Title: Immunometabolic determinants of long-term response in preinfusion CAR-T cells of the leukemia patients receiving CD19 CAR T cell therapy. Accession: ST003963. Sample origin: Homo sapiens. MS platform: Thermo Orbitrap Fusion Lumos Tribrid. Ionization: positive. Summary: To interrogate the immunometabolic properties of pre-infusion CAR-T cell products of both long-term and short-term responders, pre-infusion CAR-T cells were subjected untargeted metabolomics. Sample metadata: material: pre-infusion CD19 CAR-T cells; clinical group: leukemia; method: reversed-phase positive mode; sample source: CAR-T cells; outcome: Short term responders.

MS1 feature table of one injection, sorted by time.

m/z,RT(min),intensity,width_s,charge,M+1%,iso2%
116.9661,2.87,8.5e5,25,-,-,-
113.9636,2.87,6.9e5,40,-,-,-
359.0286,2.87,4.4e5,181,-,-,-
113.0345,2.89,1.0e6,21,-,-,-
114.0549,2.89,5.9e5,4,-,-,-
139.0501,2.89,4.7e5,8,-,-,-
127.0753,2.89,3.2e5,50,-,-,-
124.0393,2.90,8.0e5,4,-,-,-
126.0549,2.90,7.2e5,14,-,-,-
113.9636,2.90,6.3e5,12,-,-,-
503.1075,2.90,4.0e5,188,-,-,-
141.0658,2.91,9.5e5,34,-,-,-
127.0390,2.92,9.9e5,12,-,-,-
109.1011,2.92,4.7e5,152,-,-,-
113.0345,2.93,9.5e5,2,-,-,-
148.0394,2.93,1.7e5,146,-,-,-
131.0523,2.94,3.1e5,12,-,-,-
114.0549,2.96,5.4e5,2,-,-,-
229.0016,2.97,7.2e5,133,-,-,-
137.1324,2.98,1.3e6,20,-,-,-
113.0345,2.98,8.6e5,5,-,-,-
139.0501,2.98,4.4e5,12,-,-,-
141.0910,2.99,2.7e5,78,-,-,-
140.0705,3.00,1.7e5,4,-,-,-
593.1576,3.01,2.6e5,67,-,-,-
341.0522,3.01,1.7e5,27,-,-,-
130.0498,3.02,6.7e5,5,-,-,-
135.9453,3.05,1.1e6,15,-,-,-
116.9661,3.05,8.6e5,6,-,-,-
113.0345,3.05,8.0e5,2,-,-,-
613.1589,3.06,4.1e5,8,1,32,-
145.0972,3.07,3.5e5,201,-,-,-
125.0025,3.07,2.1e5,79,-,-,-
113.1073,3.08,8.3e5,15,-,-,-
106.9919,3.08,4.0e5,76,-,-,-
308.0819,3.08,2.6e5,8,-,-,-
164.9481,3.08,2.4e5,75,-,-,-
124.0393,3.09,8.5e5,14,-,-,-
130.0498,3.09,7.4e5,17,-,-,-
140.0704,3.09,1.7e5,10,-,-,-
113.0345,3.10,8.6e5,8,-,-,-
430.0893,3.10,2.5e5,131,-,-,-
113.1072,3.11,7.9e5,5,-,-,-
174.9850,3.11,1.8e5,22,-,-,-
125.0363,3.12,8.2e5,10,-,-,-
327.0083,3.12,6.0e5,246,-,-,-
284.0304,3.12,2.4e5,131,-,-,-
132.1212,3.12,2.1e5,178,-,-,-
134.9868,3.13,4.5e5,61,-,-,-
145.1336,3.14,3.4e5,199,-,-,-
355.0441,3.15,1.8e5,25,-,-,-
127.0389,3.16,9.0e5,6,-,-,-
521.1370,3.18,3.5e5,132,-,-,-
124.0393,3.19,8.4e5,4,-,-,-
140.0705,3.19,1.8e5,8,-,-,-
153.1274,3.21,1.2e6,185,-,-,-
145.0680,3.21,4.0e5,6,-,-,-
357.0476,3.21,2.2e5,74,-,-,-
114.0549,3.22,5.9e5,5,-,-,-
110.0600,3.23,6.4e5,8,-,-,-
287.0083,3.23,4.1e5,8,-,-,-
232.0561,3.23,3.3e5,8,-,-,-
244.0494,3.23,2.2e5,8,-,-,-
419.0934,3.23,1.9e5,5,-,-,-
399.1341,3.23,1.7e5,5,-,-,-
178.2854,3.24,4.2e5,7,-,-,-
128.0706,3.24,3.9e5,20,-,-,-
142.0863,3.24,3.4e5,9,-,-,-
129.1274,3.24,3.0e5,179,-,-,-
411.0848,3.24,1.8e5,4,-,-,-
419.1404,3.24,1.8e5,7,-,-,-
124.0757,3.25,7.7e5,7,-,-,-
126.0549,3.25,7.3e5,24,-,-,-
258.0553,3.25,3.4e5,7,-,-,-
131.0523,3.25,3.1e5,20,-,-,-
413.1235,3.25,2.2e5,7,-,-,-
188.0839,3.26,3.5e5,4,-,-,-
112.0392,3.26,3.2e5,188,-,-,-
282.2217,3.27,1.7e5,10,-,-,-
125.0363,3.28,7.0e5,4,-,-,-
371.1290,3.28,5.7e5,165,-,-,-
202.0888,3.28,2.2e5,76,-,-,-
283.0304,3.30,1.1e6,135,-,-,-
300.0620,3.31,1.1e6,135,-,-,-
137.1324,3.32,1.1e6,5,-,-,-
135.9453,3.33,1.2e6,6,-,-,-
124.0393,3.33,8.0e5,10,-,-,-
283.0481,3.33,4.4e5,85,-,-,-
125.0363,3.34,7.6e5,8,-,-,-
176.9807,3.34,3.0e5,41,-,-,-
118.9426,3.35,1.0e6,18,-,-,-
144.0656,3.35,4.7e5,142,-,-,-
140.0705,3.35,2.1e5,6,-,-,-
207.0316,3.36,2.5e5,101,-,-,-
116.9661,3.37,8.3e5,11,-,-,-
178.2825,3.37,2.7e5,2,-,-,-
135.9453,3.38,9.9e5,2,-,-,-
115.0865,3.38,5.2e5,29,-,-,-
118.9426,3.39,1.0e6,8,-,-,-
133.1052,3.39,2.8e5,8,-,-,-
138.0661,3.39,1.8e5,55,-,-,-
667.1974,3.40,3.3e5,9,-,-,-
269.9777,3.40,2.3e5,48,-,-,-
355.0441,3.40,1.7e5,9,-,-,-
371.1369,3.41,2.1e5,140,-,-,-
334.1025,3.42,5.3e5,10,2,30,-
127.0753,3.42,3.0e5,8,-,-,-
130.0498,3.43,6.8e5,4,-,-,-
139.0501,3.43,4.5e5,18,-,-,-
113.1073,3.46,7.5e5,12,-,-,-
137.1324,3.47,1.2e6,7,-,-,-
126.0549,3.47,7.7e5,23,-,-,-
129.0658,3.47,6.4e5,41,-,-,-
178.2830,3.49,3.1e5,9,-,-,-
227.0399,3.49,2.6e5,118,-,-,-
176.0918,3.50,5.7e5,9,-,-,-
118.9426,3.51,1.0e6,29,-,-,-
116.9661,3.51,8.0e5,29,-,-,-
124.0393,3.52,7.5e5,8,-,-,-
125.0363,3.52,7.4e5,6,-,-,-
520.1393,3.52,5.0e5,185,-,-,-
145.0680,3.52,4.4e5,20,-,-,-
111.0552,3.52,4.4e5,55,-,-,-
375.0776,3.52,4.0e5,90,-,-,-
127.0390,3.53,9.4e5,21,-,-,-
221.0845,3.53,1.8e5,22,-,-,-
113.1072,3.54,7.6e5,12,-,-,-
114.0549,3.54,5.6e5,6,-,-,-
115.0865,3.55,5.1e5,6,-,-,-
113.0960,3.55,2.1e5,179,-,-,-
184.9694,3.57,3.8e5,71,-,-,-
139.9821,3.58,7.7e5,42,-,-,-
124.0393,3.58,7.2e5,4,-,-,-
139.0501,3.60,4.4e5,24,-,-,-
329.0053,3.61,5.9e5,252,-,-,-
144.9612,3.61,2.3e5,73,-,-,-
270.9754,3.61,1.7e5,64,-,-,-
129.0658,3.62,5.8e5,5,-,-,-
447.1180,3.62,5.4e5,185,-,-,-
124.0393,3.63,7.7e5,4,-,-,-
308.0821,3.63,2.4e5,9,-,-,-
613.1588,3.64,3.6e5,7,1,32,-
448.1181,3.65,1.9e5,83,-,-,-
122.0964,3.66,5.4e5,91,-,-,-
127.0753,3.66,2.9e5,39,-,-,-
127.0389,3.68,8.7e5,7,-,-,-
178.2857,3.68,2.6e5,2,-,-,-
127.0389,3.72,8.8e5,8,-,-,-
114.0549,3.72,5.6e5,13,-,-,-
127.1117,3.72,2.2e5,181,-,-,-
152.9975,3.72,1.9e5,120,-,-,-
124.0393,3.73,7.8e5,4,-,-,-
371.1236,3.73,5.2e5,18,-,-,-
299.0795,3.74,1.2e6,132,-,-,-
266.9984,3.74,2.0e5,130,-,-,-
375.0955,3.75,8.9e5,181,-,-,-
113.0345,3.75,8.5e5,3,-,-,-
374.0809,3.75,4.9e5,143,-,-,-
235.1694,3.75,3.4e5,189,-,-,-
131.0523,3.75,3.1e5,6,-,-,-
137.1324,3.76,1.2e6,24,-,-,-
285.0097,3.76,8.6e5,181,-,-,-
130.0498,3.76,6.2e5,3,-,-,-
135.9453,3.77,1.2e6,24,-,-,-
124.0393,3.78,8.2e5,4,-,-,-
125.0363,3.79,8.0e5,8,-,-,-
246.2330,3.79,1.9e5,28,-,-,-
371.0657,3.80,1.9e5,12,-,-,-
114.0549,3.81,6.1e5,5,-,-,-
123.1168,3.81,2.9e5,5,-,-,-
504.1083,3.81,1.9e5,23,-,-,-
140.0705,3.81,1.7e5,12,-,-,-
130.0498,3.82,6.6e5,2,-,-,-
129.0546,3.82,2.5e5,97,-,-,-
113.1073,3.83,7.4e5,15,-,-,-
134.9868,3.84,3.7e5,15,-,-,-
213.9227,3.84,3.0e5,42,-,-,-
234.9518,3.84,1.8e5,40,-,-,-
358.0676,3.85,9.5e5,182,-,-,-
113.0345,3.85,8.4e5,4,-,-,-
135.9453,3.86,1.3e6,7,-,-,-
301.0588,3.86,7.6e5,136,-,-,-
224.0683,3.87,2.9e5,11,-,-,-
127.0390,3.88,9.1e5,5,-,-,-
124.0393,3.88,8.8e5,23,-,-,-
130.0498,3.88,7.5e5,10,-,-,-
126.0549,3.88,7.2e5,24,-,-,-
331.0022,3.88,2.2e5,30,-,-,-
131.0523,3.88,3.2e5,5,-,-,-
125.0363,3.89,8.8e5,5,1,9,-
129.0658,3.90,5.9e5,15,-,-,-
115.0501,3.90,4.5e5,22,-,-,-
107.9504,3.91,3.0e5,112,-,-,-
137.1324,3.92,1.2e6,8,-,-,-
131.0523,3.92,3.0e5,7,-,-,-
123.1168,3.92,2.9e5,7,-,-,-
115.1117,3.92,2.4e5,121,-,-,-
153.9559,3.92,1.9e5,43,-,-,-
226.0426,3.93,3.6e5,45,-,-,-
116.1069,3.93,2.3e5,185,-,-,-
